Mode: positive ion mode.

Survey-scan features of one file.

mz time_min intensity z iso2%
38.0 4.60 2.7e2 - -
50.9 4.61 3.5e2 - -
53.2 4.61 3.8e2 - -
76.0 4.61 2.8e2 - -
46.0 4.62 3.1e2 - -
119.0 4.62 2.2e2 - -
102.9 4.63 4.8e2 - -
71.0 4.63 3.7e2 - -
102.0 4.63 2.2e2 - -
71.8 4.63 2.1e2 - -
65.1 4.64 2.2e2 - -
105.1 4.64 2.2e2 - -
65.7 4.64 1.7e2 - -
85.0 4.65 3.3e2 - -
101.2 4.65 3.0e2 - -
91.0 4.65 4.3e2 - -
76.9 4.65 3.6e2 - -
57.1 4.66 4.2e2 - -
55.1 4.66 8.1e2 - -
116.1 4.66 1.3e2 - -
131.2 4.66 2.0e2 - -
99.9 4.66 1.6e2 - -
104.8 4.67 2.5e2 - -
52.0 4.67 1.9e2 - -
78.0 4.67 1.7e2 - -
85.8 4.67 2.9e2 - -
79.2 4.67 2.8e2 - -
65.0 4.67 1.6e2 - -
54.0 4.67 2.5e2 - -
106.0 4.67 1.4e2 - -
116.9 4.68 4.2e2 - -
130.4 4.68 1.4e2 - -
57.0 4.68 4.7e2 - -
89.9 4.68 2.9e2 - -
97.0 4.68 2.4e2 - -
98.9 4.69 1.3e2 - -
82.0 4.69 1.3e2 - -
40.9 4.69 7.3e2 - -
30.0 4.69 5.7e2 - -
87.1 4.69 5.6e2 - -
